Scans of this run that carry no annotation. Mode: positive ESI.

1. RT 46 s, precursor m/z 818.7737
478.833 5
462.861 16
446.887 7
410.903 2
410.848 6
394.874 23
378.900 11
342.915 2
326.887 7
310.912 2
274.874 18
258.931 2
258.899 71
242.926 56
226.952 5
206.886 5
190.912 32
174.938 17
158.964 2
124.923 4
122.924 100
106.951 8

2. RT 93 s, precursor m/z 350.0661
306.079 44
274.052 36
260.073 100
258.057 66
256.041 90
242.026 22
240.046 43
230.062 20
228.046 51
220.005 32
204.010 26
198.035 47
189.994 34
188.986 52
188.014 67
182.040 30
176.014 58
173.999 22
171.983 21
170.975 51
159.983 22
158.004 21
145.967 27
143.988 67
127.993 18
90.948 27
73.945 18
72.937 18

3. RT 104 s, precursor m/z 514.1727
427.164 10
385.132 4
304.056 3
285.054 8
259.074 10
258.066 4
242.072 5
241.063 42
240.055 100
221.763 3
215.209 3
215.047 4
199.015 3
197.039 3
186.008 16
181.018 4
118.980 3

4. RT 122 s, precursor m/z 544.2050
544.209 30
498.203 14
397.117 4
326.101 7
314.101 100
282.139 3
282.111 39
280.095 14
270.111 11
268.095 43
257.712 3
253.082 3
243.266 3
241.085 4
238.121 15
236.105 10
231.114 6
224.105 25
223.073 7
209.094 7
203.120 14
179.082 4
122.071 3
110.072 3

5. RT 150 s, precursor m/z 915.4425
369.177 60
351.166 100
323.172 4
306.145 4
282.145 2
238.083 28
221.056 4
203.139 3

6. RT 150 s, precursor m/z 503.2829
369.176 12
351.166 37
306.146 3
238.082 20
221.056 2
203.139 2
86.096 100
72.080 2

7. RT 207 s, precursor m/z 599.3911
599.396 29
467.352 3
416.233 6
385.274 19
324.218 3
302.199 4
298.204 21
216.125 27
202.109 14
184.170 4
128.108 6
123.118 21
102.092 100
91.964 3
84.081 12
81.070 3

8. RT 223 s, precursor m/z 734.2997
734.306 5
659.277 5
649.307 5
594.012 5
544.253 6
431.164 15
415.204 18
320.114 5
316.135 17
302.118 8
299.108 8
296.112 5
284.107 5
274.123 14
234.929 4
227.107 13
227.072 6
216.104 10
170.063 10
159.094 100
131.138 5
130.066 10
116.072 19
86.097 15

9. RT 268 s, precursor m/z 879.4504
879.450 100
830.919 6
627.297 8
609.330 7
552.021 5
444.691 6
443.874 6
416.220 22
405.200 6
403.190 16
358.146 6
267.261 5
194.117 10
192.101 8
119.082 4
105.859 3

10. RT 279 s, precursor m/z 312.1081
275.284 7
244.994 14
220.096 8
218.980 10
183.067 100
182.046 14
139.041 8
136.040 13
121.904 6
84.045 17
58.962 5

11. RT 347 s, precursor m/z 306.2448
306.244 22
214.181 22
95.117 2
91.054 100
58.065 34

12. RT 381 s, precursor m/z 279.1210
279.123 35
219.058 100
204.077 26
201.046 7
149.024 22
113.870 8

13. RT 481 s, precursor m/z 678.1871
614.379 4
586.142 7
379.937 18
362.934 5
361.925 51
324.919 15
323.910 41
306.907 58
305.899 53
299.259 100
268.891 5
95.086 8

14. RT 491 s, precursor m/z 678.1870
604.153 3
586.138 10
531.117 3
431.990 2
379.935 16
362.931 4
361.924 47
348.916 3
347.933 3
344.920 2
329.921 4
324.917 16
323.909 39
319.914 5
307.918 3
306.907 46
305.939 2
305.899 48
299.258 100
289.904 5
285.894 4
281.960 2
268.891 5
267.883 4
95.086 5
81.070 4

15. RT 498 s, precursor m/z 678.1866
607.980 3
586.138 12
530.114 6
435.965 3
379.936 15
361.925 57
348.919 4
324.918 7
323.910 16
321.896 3
319.914 7
306.907 69
305.899 79
305.857 3
299.258 100
289.904 6
288.898 4
281.958 2
268.890 6
267.883 8
250.880 5
249.873 3
243.231 3
225.933 3
109.101 3
95.085 5
83.085 3
81.070 5

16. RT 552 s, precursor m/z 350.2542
350.253 4
340.967 3
218.157 5
171.120 100
156.120 7
143.089 65
135.894 3
135.083 24
133.104 99
117.073 6
115.094 85
109.031 17
107.052 10
105.073 55
103.057 4
91.021 18
87.062 18
78.074 3
77.041 5

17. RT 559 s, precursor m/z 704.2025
612.160 10
563.510 9
458.157 7
397.815 5
379.939 10
361.931 56
325.280 100
324.920 5
323.915 16
319.917 8
313.708 4
306.912 77
305.905 62
289.907 6
288.898 5
268.895 6
267.885 5
250.883 6
223.045 4
133.088 17
123.085 4
123.075 4
115.966 4
109.102 5
89.061 28
81.071 8

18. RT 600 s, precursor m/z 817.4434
817.447 100
799.436 36
746.404 7
728.393 14
677.360 6
587.256 35
573.241 54
516.218 27
306.339 5
294.047 6
123.903 3
113.975 3

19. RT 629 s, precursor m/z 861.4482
861.449 100
843.438 34
790.414 8
779.964 2
772.406 11
719.377 4
717.299 3
701.364 4
663.289 2
619.262 6
617.246 59
546.208 21
524.909 2
480.196 3
475.169 3
422.144 3
207.018 2

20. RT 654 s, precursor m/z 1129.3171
430.091 26
429.092 42
418.995 11
416.036 9
415.041 14
360.031 22
359.030 57
356.072 45
355.071 100
344.978 15
341.018 23
300.065 25
299.063 68
295.105 11
285.010 25
282.057 10
281.052 35
268.978 11
240.096 12
239.095 49
227.022 17
226.046 8
225.043 43
222.085 16
221.085 52
167.055 15
150.044 8
149.045 51

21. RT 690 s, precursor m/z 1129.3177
430.090 33
429.089 50
418.996 10
416.039 10
415.036 18
360.029 25
359.028 61
356.071 42
355.070 100
344.976 15
342.018 10
341.018 20
300.063 28
299.062 86
295.104 11
285.010 31
282.053 13
281.052 42
268.979 11
240.096 13
239.095 53
227.022 14
226.044 10
225.043 50
222.086 15
221.085 63
167.056 18
149.045 54

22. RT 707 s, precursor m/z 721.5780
397.282 100
397.219 3
397.191 3
347.298 5

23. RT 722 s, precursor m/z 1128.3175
503.107 7
489.057 3
429.089 61
418.995 13
415.037 19
400.986 6
373.081 4
369.121 5
359.029 61
355.070 100
344.976 14
342.998 4
341.018 23
324.987 5
299.062 79
295.104 12
285.011 28
283.031 6
281.052 35
268.979 9
239.095 47
229.002 2
227.023 11
225.043 38
221.085 55
209.012 3
167.056 16
149.045 43

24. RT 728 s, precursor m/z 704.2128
505.322 11
504.319 9
431.096 20
373.104 13
372.108 8
371.108 15
361.033 22
360.035 12
359.035 16
357.074 48
356.077 29
355.076 40
301.066 12
299.068 17
287.013 12
286.017 9
285.015 21
283.054 9
281.057 9
225.065 10
223.067 28
149.047 16
134.091 13
133.088 54
91.059 15
90.064 15
89.061 100
87.045 9

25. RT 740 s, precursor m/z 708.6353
669.000 3
663.465 30
607.402 45
551.339 54
495.275 100
439.211 36
383.148 12
368.056 3
327.207 15
313.872 3
283.181 2
239.152 4
235.946 2
221.141 4
213.016 2
195.126 4
184.971 2
177.115 7
133.088 38
131.071 3
117.092 8
89.061 62
87.045 4
85.102 5

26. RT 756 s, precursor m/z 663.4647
663.471 100
607.396 10
563.378 1
551.417 1
551.334 15
495.271 34
481.264 1
439.267 1
439.208 16
383.145 7
327.080 1
89.060 1

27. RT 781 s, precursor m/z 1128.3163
430.090 34
429.089 53
418.996 10
415.037 15
360.028 28
359.028 61
356.070 49
355.070 100
344.976 16
342.018 10
341.018 24
300.063 30
299.062 82
295.104 12
286.011 9
285.010 35
282.052 13
281.052 38
268.978 11
240.096 15
239.095 52
227.022 15
226.044 10
225.043 47
222.086 18
221.085 67
167.056 19
149.045 56

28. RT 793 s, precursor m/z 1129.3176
431.087 33
430.090 35
429.089 42
361.026 31
360.029 34
359.029 54
358.068 17
357.068 50
356.071 67
355.070 100
342.019 17
341.018 23
301.060 30
300.063 44
299.062 80
286.011 18
285.011 32
282.052 18
281.052 39
241.093 16
240.096 25
239.095 60
226.044 22
225.043 51
222.086 30
221.085 77
167.056 25
149.045 65

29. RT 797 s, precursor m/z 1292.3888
445.119 6
429.091 34
415.040 7
371.101 26
359.029 57
355.118 6
355.071 100
342.998 5
341.018 15
299.063 42
285.011 40
283.032 4
281.052 18
268.978 14
245.230 3
225.043 10
223.064 10
221.085 4
167.055 6
149.045 15

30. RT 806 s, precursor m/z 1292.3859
431.089 14
430.090 15
429.089 26
415.036 6
373.092 5
372.102 9
371.102 21
361.027 13
360.031 17
359.029 50
357.069 24
356.070 29
355.070 100
342.020 10
341.018 18
301.061 9
300.063 12
299.062 49
287.010 7
286.012 10
285.011 52
281.052 24
268.978 17
267.000 5
225.043 16
223.064 10
221.085 5
149.045 26

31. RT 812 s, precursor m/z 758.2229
617.649 3
503.109 25
429.088 31
418.997 3
415.037 31
414.860 2
359.028 51
355.070 28
344.976 18
341.018 19
326.969 3
324.986 3
299.101 5
299.062 100
295.104 4
285.010 7
283.031 5
281.051 48
268.977 5
239.095 22
227.022 5
225.043 19
221.084 29
167.055 13
149.044 41
114.073 2
91.057 7

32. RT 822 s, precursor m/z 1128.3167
430.090 32
429.089 50
418.995 12
416.038 9
415.037 16
360.029 27
359.028 57
356.070 50
355.070 100
344.976 14
342.019 9
341.018 20
300.063 26
299.062 80
295.104 11
285.010 32
282.052 13
281.052 38
268.978 9
240.096 15
239.095 52
227.022 14
226.043 9
225.043 45
222.085 17
221.085 66
167.055 18
149.045 55

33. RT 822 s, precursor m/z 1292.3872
1252.067 4
611.968 3
494.737 3
445.120 6
429.089 28
415.034 5
373.080 5
371.101 29
359.028 53
355.070 100
344.974 4
342.996 3
341.018 19
324.988 8
303.022 3
299.062 44
297.083 3
296.777 3
285.010 49
281.051 23
268.978 17
239.097 4
227.022 4
225.043 12
223.063 6
221.085 6
167.055 7
149.044 20

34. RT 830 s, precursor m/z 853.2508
432.087 17
431.090 19
430.090 18
373.099 22
372.103 23
371.102 20
361.027 32
360.030 33
359.029 33
358.069 51
357.068 85
356.071 100
355.070 71
343.016 14
342.019 14
341.020 16
301.060 30
300.064 34
299.063 45
287.008 28
286.011 24
285.011 42
281.053 21
268.979 15
224.065 14
223.064 21
149.045 24
91.057 16

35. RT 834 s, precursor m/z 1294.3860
445.120 8
431.087 18
430.090 21
429.089 32
372.103 14
371.101 21
361.027 13
360.029 26
359.029 50
358.067 9
357.068 38
356.071 59
355.070 100
342.015 13
341.019 18
301.061 13
300.063 17
299.062 38
287.007 10
286.012 17
285.010 46
282.052 8
281.052 22
268.979 19
239.093 10
225.043 20
223.065 11
149.045 19

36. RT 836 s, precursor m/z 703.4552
703.452 82
504.310 18
503.307 12
283.178 2
226.953 6
221.140 3
178.117 4
177.114 12
175.098 2
158.966 2
134.091 11
133.087 62
131.071 3
90.978 2
90.064 13
89.061 100
87.045 9

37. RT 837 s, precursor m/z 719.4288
532.897 11
242.930 13
235.766 9
177.114 12
134.091 16
133.088 50
90.064 17
89.061 100
87.045 17

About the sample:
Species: Amycolatopsis japonicum
Mass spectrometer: Orbitrap ID-X
Preparation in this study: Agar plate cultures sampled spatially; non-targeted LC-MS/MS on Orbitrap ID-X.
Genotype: EDDS gene deletion mutant
Setting: agar plate
Project: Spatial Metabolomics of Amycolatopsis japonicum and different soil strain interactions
